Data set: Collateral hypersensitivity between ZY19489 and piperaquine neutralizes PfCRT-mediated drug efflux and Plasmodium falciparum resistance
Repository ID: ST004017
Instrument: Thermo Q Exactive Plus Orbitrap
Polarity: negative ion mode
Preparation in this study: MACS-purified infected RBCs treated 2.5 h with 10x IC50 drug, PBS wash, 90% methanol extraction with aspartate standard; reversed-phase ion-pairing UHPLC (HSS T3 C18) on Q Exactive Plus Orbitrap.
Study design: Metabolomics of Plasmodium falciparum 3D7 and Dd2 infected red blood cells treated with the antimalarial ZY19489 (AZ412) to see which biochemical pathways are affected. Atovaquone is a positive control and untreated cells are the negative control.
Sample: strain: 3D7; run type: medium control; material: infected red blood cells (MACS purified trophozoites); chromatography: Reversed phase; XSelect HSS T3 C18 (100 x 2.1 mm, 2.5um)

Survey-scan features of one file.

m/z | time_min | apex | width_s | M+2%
171.103 | 12.26 | 8.3e5 | 9 | -
157.124 | 12.36 | 2.3e6 | 17 | -
171.103 | 12.36 | 8.6e5 | 8 | -
171.103 | 12.51 | 9.2e5 | 5 | -
159.103 | 12.52 | 1.3e6 | 181 | -
171.103 | 12.55 | 8.7e5 | 3 | -
218.140 | 12.60 | 1.1e6 | 144 | -
171.103 | 12.60 | 8.6e5 | 8 | -
157.124 | 12.81 | 2.2e6 | 7 | -
159.103 | 12.81 | 1.3e6 | 10 | -
172.098 | 12.81 | 1.1e6 | 57 | -
171.103 | 12.81 | 8.8e5 | 9 | -
157.124 | 12.88 | 2.1e6 | 4 | -
141.017 | 12.92 | 2.7e6 | 42 | -
157.124 | 12.92 | 2.1e6 | 4 | -
159.103 | 12.92 | 1.3e6 | 48 | -
171.103 | 12.92 | 8.8e5 | 18 | -
157.124 | 13.00 | 1.9e6 | 2 | -
157.124 | 13.06 | 2.1e6 | 8 | -
217.003 | 13.07 | 9.9e5 | 19 | -
141.017 | 13.12 | 2.6e6 | 18 | -
191.093 | 13.12 | 1.5e6 | 14 | 1
157.124 | 13.17 | 2.1e6 | 14 | -
171.103 | 13.17 | 8.7e5 | 6 | -
217.003 | 13.18 | 1.0e6 | 7 | -
141.017 | 13.28 | 2.5e6 | 5 | -
217.003 | 13.28 | 1.1e6 | 7 | -
171.103 | 13.33 | 8.5e5 | 14 | -
141.017 | 13.36 | 2.4e6 | 4 | -
157.124 | 13.39 | 1.9e6 | 7 | -
217.003 | 13.47 | 1.2e6 | 10 | -
141.017 | 13.50 | 2.4e6 | 6 | -
157.124 | 13.52 | 2.0e6 | 6 | -
174.957 | 13.57 | 1.2e6 | 17 | -
141.017 | 13.60 | 2.3e6 | 7 | -
217.003 | 13.60 | 1.1e6 | 17 | -
129.020 | 13.64 | 8.5e5 | 7 | 2
141.017 | 13.67 | 2.3e6 | 2 | -
141.017 | 13.69 | 2.2e6 | 9 | -
191.093 | 13.77 | 3.9e6 | 9 | 1
265.083 | 13.78 | 1.3e6 | 6 | -
159.103 | 13.85 | 1.2e6 | 62 | -
171.103 | 13.85 | 8.4e5 | 12 | -
157.087 | 13.85 | 8.1e5 | 31 | -
157.124 | 13.87 | 1.9e6 | 17 | -
141.017 | 13.88 | 1.9e6 | 2 | -
174.957 | 13.89 | 1.0e7 | 6 | -
156.946 | 13.90 | 1.4e6 | 5 | -
191.093 | 13.92 | 8.5e5 | 14 | -
156.946 | 13.94 | 7.1e6 | 2 | -
196.939 | 13.94 | 8.9e5 | 13 | -
200.953 | 13.95 | 1.0e6 | 3 | -
372.903 | 13.95 | 9.6e5 | 15 | -
143.072 | 13.95 | 8.9e5 | 36 | -
138.971 | 13.96 | 1.4e6 | 4 | 5
548.867 | 13.96 | 8.3e5 | 13 | -
374.879 | 13.99 | 2.2e6 | 9 | -
156.946 | 14.00 | 1.2e7 | 3 | -
350.921 | 14.01 | 5.0e7 | 9 | 3
526.885 | 14.01 | 2.4e7 | 8 | 3
702.850 | 14.01 | 6.7e6 | 7 | 4
878.815 | 14.01 | 1.3e6 | 6 | 5
550.843 | 14.01 | 1.0e6 | 7 | -
174.957 | 14.02 | 9.6e7 | 9 | 1
358.907 | 14.02 | 1.4e6 | 9 | -
200.953 | 14.02 | 1.3e6 | 10 | -
156.946 | 14.03 | 1.2e7 | 5 | -
311.002 | 14.05 | 1.4e6 | 5 | 8
157.124 | 14.09 | 1.8e6 | 28 | -
448.889 | 14.16 | 3.3e6 | 12 | 4
201.077 | 14.16 | 1.4e6 | 5 | -
157.087 | 14.16 | 1.1e6 | 60 | -
196.923 | 14.17 | 2.8e6 | 2 | -
272.924 | 14.19 | 1.7e7 | 11 | 5
194.928 | 14.20 | 4.6e7 | 7 | 9
370.892 | 14.20 | 2.7e6 | 8 | -
140.967 | 14.21 | 1.6e6 | 8 | -
214.182 | 14.25 | 1.0e6 | 10 | -
155.072 | 14.27 | 3.5e6 | 4 | -
115.040 | 14.27 | 1.1e6 | 9 | -
172.041 | 14.27 | 1.0e6 | 5 | -
156.946 | 14.29 | 2.8e6 | 4 | -
214.182 | 14.30 | 1.2e6 | 5 | -
174.957 | 14.35 | 2.5e7 | 3 | -
156.946 | 14.35 | 2.7e6 | 11 | -
526.886 | 14.35 | 9.2e5 | 11 | 3
350.921 | 14.36 | 4.7e6 | 17 | 3
155.072 | 14.37 | 1.2e7 | 4 | -
155.072 | 14.39 | 1.3e7 | 6 | 1
156.075 | 14.39 | 1.2e6 | 11 | -
111.082 | 14.40 | 2.7e6 | 10 | -
196.939 | 14.40 | 8.3e5 | 13 | -
173.082 | 14.42 | 1.4e6 | 13 | -
175.098 | 14.47 | 1.8e6 | 2 | -
173.082 | 14.47 | 1.7e6 | 4 | -
141.017 | 14.50 | 1.5e6 | 19 | -
218.140 | 14.50 | 9.0e5 | 88 | -
145.087 | 14.51 | 2.1e6 | 3 | -
175.098 | 14.53 | 3.5e6 | 5 | 1
143.035 | 14.55 | 2.1e6 | 2 | -
145.087 | 14.57 | 4.5e6 | 4 | 1
174.957 | 14.59 | 1.4e7 | 9 | -
156.946 | 14.59 | 1.7e6 | 18 | -
155.072 | 14.61 | 4.5e6 | 9 | -
145.087 | 14.63 | 3.3e6 | 6 | -
157.124 | 14.63 | 1.8e6 | 5 | -
143.035 | 14.64 | 1.5e7 | 7 | 1
112.938 | 14.64 | 1.4e6 | 6 | -
157.124 | 14.70 | 1.7e6 | 6 | -
141.017 | 14.74 | 1.7e6 | 13 | -
268.120 | 14.74 | 1.6e6 | 6 | -
198.078 | 14.84 | 1.1e6 | 6 | -
174.957 | 14.91 | 1.0e7 | 8 | -
141.017 | 14.91 | 1.7e6 | 10 | -
156.946 | 14.91 | 1.2e6 | 9 | -
145.087 | 14.92 | 1.8e6 | 21 | -
157.124 | 14.99 | 1.8e6 | 5 | -
171.103 | 14.99 | 7.7e5 | 4 | -
159.103 | 15.00 | 1.3e6 | 9 | -
174.957 | 15.04 | 9.0e6 | 6 | -
157.087 | 15.04 | 1.8e6 | 2 | -
157.124 | 15.04 | 1.6e6 | 6 | -
159.103 | 15.06 | 4.9e6 | 3 | -
157.087 | 15.08 | 7.0e6 | 2 | -
200.987 | 15.08 | 1.1e6 | 5 | 5
203.110 | 15.11 | 1.3e6 | 3 | -
157.087 | 15.11 | 1.2e7 | 3 | -
159.103 | 15.13 | 3.5e7 | 3 | 1
157.087 | 15.13 | 1.2e7 | 6 | 1
190.051 | 15.13 | 9.8e5 | 5 | -
265.128 | 15.13 | 8.0e5 | 9 | -
165.019 | 15.14 | 1.3e6 | 2 | -
155.072 | 15.15 | 4.6e6 | 4 | -
203.110 | 15.15 | 1.5e6 | 6 | -
159.103 | 15.16 | 3.3e7 | 5 | 1
165.019 | 15.18 | 1.7e6 | 4 | -
174.957 | 15.19 | 9.6e6 | 12 | -
155.072 | 15.19 | 6.1e6 | 5 | -
157.124 | 15.19 | 1.7e6 | 24 | -
156.946 | 15.19 | 1.1e6 | 9 | -
171.103 | 15.19 | 8.0e5 | 27 | -
157.087 | 15.23 | 4.8e6 | 4 | -
187.098 | 15.24 | 1.0e6 | 17 | -
156.103 | 15.25 | 1.1e6 | 13 | -
145.087 | 15.27 | 7.5e6 | 2 | 1
288.182 | 15.28 | 4.1e6 | 13 | 1
145.087 | 15.29 | 8.3e6 | 2 | 1
145.087 | 15.31 | 7.2e6 | 2 | 1
144.067 | 15.33 | 3.2e6 | 2 | 1
174.957 | 15.34 | 8.2e6 | 5 | -
155.072 | 15.34 | 2.2e6 | 11 | -
144.067 | 15.35 | 3.1e6 | 7 | -
225.114 | 15.37 | 1.2e6 | 7 | -
156.946 | 15.40 | 8.7e5 | 2 | -
170.083 | 15.43 | 1.5e6 | 2 | -
175.098 | 15.46 | 2.8e6 | 7 | 1
170.083 | 15.48 | 2.8e6 | 4 | 1
286.239 | 16.04 | 9.5e5 | 18 | 1
371.060 | 16.10 | 1.2e6 | 6 | 4
282.148 | 16.70 | 8.1e5 | 9 | 31
286.240 | 17.18 | 1.2e6 | 8 | 1
300.255 | 17.22 | 6.4e6 | 8 | 1
288.182 | 17.30 | 5.4e6 | 9 | 1
270.244 | 17.36 | 2.7e6 | 13 | 1
272.187 | 17.47 | 1.8e6 | 8 | 1
399.324 | 17.50 | 1.2e6 | 9 | 3
353.050 | 17.55 | 2.9e7 | 6 | 4
529.014 | 17.55 | 1.3e6 | 7 | 5
353.282 | 17.65 | 9.1e5 | 7 | 2
270.244 | 17.73 | 3.2e6 | 7 | 1
274.203 | 17.75 | 1.3e6 | 6 | -
254.140 | 17.76 | 6.6e6 | 5 | 1
288.182 | 17.78 | 2.2e6 | 9 | 1
264.197 | 17.79 | 1.5e6 | 3 | 1
469.293 | 17.84 | 1.5e6 | 5 | 4
308.149 | 17.85 | 1.3e6 | 9 | -
322.133 | 17.85 | 1.0e6 | 8 | 5
453.298 | 17.86 | 2.0e7 | 5 | 4
332.170 | 17.86 | 5.7e6 | 8 | 6
331.174 | 17.86 | 2.8e6 | 8 | -
475.280 | 17.86 | 2.1e6 | 5 | 4
300.255 | 17.87 | 3.6e6 | 7 | 2
340.214 | 17.97 | 2.0e6 | 8 | -
308.128 | 17.98 | 1.7e6 | 6 | 33
272.151 | 17.98 | 8.2e5 | 6 | -
282.208 | 18.03 | 2.6e6 | 6 | 1
342.229 | 18.04 | 9.8e5 | 9 | 2
270.135 | 18.07 | 3.0e6 | 6 | 1
300.255 | 18.13 | 6.5e6 | 6 | 1
298.203 | 18.15 | 2.7e6 | 6 | 1
266.177 | 18.15 | 1.5e6 | 6 | -
284.260 | 18.18 | 3.4e7 | 5 | 1
346.278 | 18.18 | 3.7e6 | 6 | 3
390.285 | 18.18 | 1.4e6 | 6 | 2
380.248 | 18.18 | 1.2e6 | 7 | 4
345.281 | 18.18 | 8.6e5 | 6 | 84
288.182 | 18.24 | 2.5e6 | 7 | 1
340.214 | 18.27 | 2.2e6 | 7 | -
253.193 | 18.33 | 8.5e5 | 7 | -
332.170 | 18.33 | 3.5e6 | 8 | -
